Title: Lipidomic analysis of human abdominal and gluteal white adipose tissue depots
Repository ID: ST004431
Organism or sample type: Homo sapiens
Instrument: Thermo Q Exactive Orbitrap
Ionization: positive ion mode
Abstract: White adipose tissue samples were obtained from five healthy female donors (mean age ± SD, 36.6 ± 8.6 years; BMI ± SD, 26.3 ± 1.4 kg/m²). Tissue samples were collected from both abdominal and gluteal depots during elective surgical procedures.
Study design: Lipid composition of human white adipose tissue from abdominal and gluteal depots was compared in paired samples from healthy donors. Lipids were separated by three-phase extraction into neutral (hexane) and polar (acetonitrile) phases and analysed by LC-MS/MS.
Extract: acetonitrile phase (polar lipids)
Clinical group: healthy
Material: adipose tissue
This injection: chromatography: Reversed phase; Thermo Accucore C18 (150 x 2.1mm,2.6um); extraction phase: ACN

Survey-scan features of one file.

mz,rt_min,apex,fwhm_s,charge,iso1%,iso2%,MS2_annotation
772.622,12.07,6.4e6,21,1,46,8,
728.561,12.12,4.7e6,16,1,45,-,C41H79NO7P+
770.571,12.12,2.0e6,13,1,53,-,C43H80NO8P [M+H]+
750.543,12.12,8.2e5,16,1,46,-,C41H78NNaO7P+
818.595,12.12,7.7e5,21,1,58,-,C44H84NO10P [M+H]+
740.559,12.16,1.2e6,24,1,44,-,
746.606,12.21,1.2e7,24,1,47,12,
679.433,12.21,2.2e6,11,1,43,11,
745.624,12.21,1.4e6,16,-,-,-,C42H86N2O6P+
589.482,12.21,1.3e6,13,1,36,-,
717.388,12.21,6.6e5,11,1,44,-,
724.491,12.21,6.4e5,11,1,57,-,
752.561,12.25,2.6e7,13,1,46,13,
702.545,12.25,1.3e7,13,1,44,10,C39H77NO7P+
770.607,12.25,1.1e7,46,1,46,-,
774.542,12.25,4.4e6,13,1,47,12,
796.622,12.25,2.7e6,30,1,46,22,
724.527,12.25,2.3e6,13,1,42,10,C39H76NO7P [M+Na]+
778.576,12.25,1.9e6,13,1,46,-,C45H80NO7P [M+H]+
796.524,12.25,1.8e6,13,1,50,13,
838.634,12.25,1.4e6,16,1,51,14,
800.617,12.25,1.2e6,22,1,54,16,C45H87NO8P+
746.512,12.25,8.3e5,13,1,44,-,
436.343,12.30,1.2e6,292,-,-,-,
758.607,12.30,1.1e6,24,1,51,-,C43H84NO7P [M+H]+
720.592,12.34,3.5e6,24,1,44,11,PC O-32:0; C40H82NO7P [M+H]+
624.238,12.48,7.1e6,14,1,60,41,
814.633,12.48,2.3e6,46,1,49,17,PC 38:2; C46H88NO8P [M+H]+
796.586,12.48,7.8e5,14,1,57,-,C45H83NO8P+
615.498,12.48,7.6e5,14,-,-,-,
610.542,12.48,6.9e5,14,1,39,-,
728.561,12.53,8.7e6,14,1,47,11,C41H79NO7P+
750.542,12.53,1.7e6,14,1,45,-,C41H78NNaO7P+
772.522,12.53,7.5e5,14,1,42,-,
716.561,12.57,6.8e5,19,1,51,-,PC O-32:2; C40H78NO7P [M+H]+
811.670,12.61,9.3e6,24,1,53,15,SM 42:3;O2; C47H91N2O6P [M+H]+
833.652,12.61,1.0e6,24,1,53,17,C47H91N2O6P [M+Na]+
968.712,12.66,6.9e5,16,1,64,25,
788.618,12.71,4.8e7,22,1,49,13,C44H87NO8P+
810.600,12.71,5.3e6,24,1,49,-,
942.697,12.71,1.6e6,14,1,62,23,
878.588,12.75,6.6e5,22,1,52,15,
762.602,12.84,7.4e6,19,1,45,11,PC 34:0; C42H84NO8P [M+H]+
754.577,12.84,2.0e6,16,1,46,-,C43H81NO7P+
785.587,12.88,1.5e6,16,-,-,-,
759.639,12.93,1.5e7,16,1,49,12,C43H87N2O6P [M+H]+
781.621,12.93,1.9e6,16,1,46,12,C43H87N2O6P [M+Na]+
746.572,12.98,8.4e6,14,1,46,12,
768.553,12.98,1.6e6,14,1,44,-,C41H80NNaO8P+
807.636,12.98,1.3e6,16,1,50,13,C45H89N2NaO6P+
790.534,12.98,6.6e5,14,1,45,-,
785.655,13.02,1.1e7,19,1,51,14,SM 40:2;O2; C45H89N2O6P [M+H]+
918.696,13.02,6.0e5,14,1,54,-,
758.224,13.16,6.2e6,14,1,75,56,
548.505,13.16,4.6e6,14,1,40,8,
569.435,13.16,3.2e6,16,1,36,9,
553.461,13.16,9.3e5,16,1,39,-,
576.537,13.16,8.2e5,14,1,41,-,
780.592,13.20,1.1e6,14,1,44,-,C45H83NO7P+
772.623,13.48,2.0e6,27,1,47,13,PC O-36:2; C44H86NO7P [M+H]+
565.568,13.52,1.0e7,14,1,40,9,
587.550,13.52,7.2e6,14,1,38,8,
610.626,13.52,1.7e6,14,1,41,8,
1108.775,13.61,7.0e5,14,1,59,22,
780.592,13.66,7.5e5,14,1,50,14,C45H83NO7P+
617.513,13.66,7.2e5,14,1,39,-,
773.655,13.70,3.9e6,22,1,45,11,SM 39:1;O2; C44H89N2O6P [M+H]+
730.576,13.70,3.6e6,16,1,47,11,C41H81NO7P+
752.558,13.70,8.0e5,16,1,45,-,
698.257,13.75,9.5e6,14,1,68,50,
799.671,13.75,4.1e6,24,1,51,14,SM 41:2;O2; C46H91N2O6P [M+H]+
813.686,13.93,2.3e7,21,1,54,15,SM 42:2;O2; C47H93N2O6P [M+H]+
835.668,13.93,2.6e6,21,1,54,15,C47H93N2NaO6P+
970.729,14.06,5.9e5,13,1,63,23,
832.242,14.29,2.6e6,14,1,77,63,
827.702,14.33,1.1e6,32,1,55,15,
647.460,14.38,2.0e7,13,1,45,11,
429.241,14.38,6.9e5,916,1,29,-,
787.670,14.42,3.1e7,19,1,50,13,
809.652,14.42,3.9e6,19,1,49,14,
772.276,14.92,5.5e6,14,1,76,60,
593.600,15.10,2.9e6,16,1,43,9,
615.581,15.10,1.9e6,16,1,46,10,
801.686,15.14,8.3e6,22,1,51,14,
823.668,15.14,8.8e5,22,1,53,16,C46H93N2O6P [M+Na]+
906.262,15.28,8.2e5,13,1,85,75,
815.702,15.82,1.2e7,24,1,53,14,SM 42:1;O2; C47H95N2O6P [M+H]+
837.684,15.82,1.3e6,21,1,54,15,
846.294,15.95,3.5e6,13,1,79,66,
920.313,16.90,2.4e6,11,1,89,76,
721.579,17.21,1.1e6,16,1,45,13,
699.597,17.21,9.6e5,16,1,46,12,
994.332,17.70,1.6e6,14,1,96,85,
1069.352,18.46,9.6e5,13,1,92,60,
1068.352,18.46,8.5e5,13,-,-,-,
792.709,18.55,7.3e5,35,-,-,-,TG 46:2; C49H90O6 [M+NH4]+
844.741,18.59,8.2e5,32,1,59,21,TG 50:4; C53H94O6 [M+NH4]+
766.693,18.59,7.0e5,24,1,51,-,TG 44:1; C47H88O6 [M+NH4]+
849.696,18.59,6.6e5,32,1,55,18,C53H94NaO6+
818.725,18.64,1.1e6,24,1,62,19,
